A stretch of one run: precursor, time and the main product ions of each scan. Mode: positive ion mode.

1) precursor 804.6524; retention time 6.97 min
804.6483: 38 | 746.6017: 100 | 745.5097: 1 | 185.0760: 1 | 184.0732: 13

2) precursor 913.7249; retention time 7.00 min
913.7183: 21 | 869.5767: 1 | 834.5945: 2 | 826.6095: 1 | 814.6169: 3 | 813.6132: 18 | 812.6091: 100 | 184.0725: 8

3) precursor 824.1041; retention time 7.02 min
824.0972: 30 | 813.6119: 22 | 813.5820: 3 | 812.6337: 9 | 812.6086: 13 | 794.6127: 3 | 784.5840: 4 | 781.6141: 3 | 775.5206: 4 | 765.6068: 12 | 764.5950: 3 | 651.5365: 2 | 185.0771: 8 | 184.0734: 100 | 124.9987: 3

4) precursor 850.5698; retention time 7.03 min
794.6054: 3 | 791.5013: 4 | 790.5066: 3 | 784.5743: 1 | 768.5772: 1 | 763.6030: 100 | 762.5978: 13 | 185.0760: 2 | 184.0737: 25

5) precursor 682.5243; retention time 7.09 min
665.5186: 65 | 647.5028: 100 | 622.3160: 3 | 385.2708: 10 | 361.2730: 28 | 339.2904: 3 | 337.2731: 90 | 335.2765: 3 | 311.2369: 14 | 293.2278: 11 | 287.2362: 7 | 269.2253: 5 | 241.1708: 3 | 227.1817: 3 | 215.1803: 3 | 199.1480: 3 | 173.1343: 3 | 171.1143: 3 | 161.1354: 2 | 149.1327: 3 | 147.1138: 2 | 133.1013: 3

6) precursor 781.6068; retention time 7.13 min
781.6143: 100 | 722.5410: 22 | 640.5665: 4 | 639.5645: 1 | 598.5494: 11 | 184.0729: 1

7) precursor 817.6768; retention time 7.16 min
817.6723: 100 | 811.5964: 1 | 799.6664: 2 | 789.6103: 1 | 788.0947: 1 | 786.5441: 1 | 759.6329: 13 | 759.5836: 2 | 758.6046: 2 | 634.6029: 1 | 465.3416: 2 | 185.0751: 1 | 184.0737: 16

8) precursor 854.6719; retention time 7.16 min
854.6688: 26 | 796.6179: 100 | 794.6162: 2 | 753.5624: 1 | 184.0740: 11

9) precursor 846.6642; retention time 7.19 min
788.6123: 100 | 184.0735: 15

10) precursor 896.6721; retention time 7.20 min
878.6888: 2 | 838.6287: 100 | 813.6027: 1 | 796.6309: 1 | 753.5553: 3 | 184.0733: 12

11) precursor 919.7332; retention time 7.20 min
919.7421: 99 | 884.7081: 3 | 866.6594: 2 | 859.6099: 1 | 834.6567: 5 | 788.6110: 100 | 628.4626: 1 | 627.4608: 1 | 579.5330: 2 | 184.0727: 12

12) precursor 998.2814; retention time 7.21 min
998.2809: 100 | 963.2355: 12 | 921.5839: 1 | 834.6552: 1 | 785.6583: 1 | 741.2162: 1 | 579.5527: 2 | 579.5179: 1 | 577.1556: 1 | 519.1483: 4 | 519.1288: 1 | 503.1114: 8 | 445.1194: 10 | 429.0892: 14 | 371.1017: 17 | 355.0702: 16 | 341.0162: 8 | 297.0787: 1 | 281.0512: 4 | 267.0049: 1 | 223.0617: 1 | 221.0837: 1

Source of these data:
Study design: Glioblastoma stem-like cells (GSC 8-11) were transduced with lentiviral shRNA against ACADM (two hairpins) or a scrambled control to see how lipid levels change when ACADM is knocked down. Each sample was split into four replicates for lipidomics.
Run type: pooled QC
Dataset: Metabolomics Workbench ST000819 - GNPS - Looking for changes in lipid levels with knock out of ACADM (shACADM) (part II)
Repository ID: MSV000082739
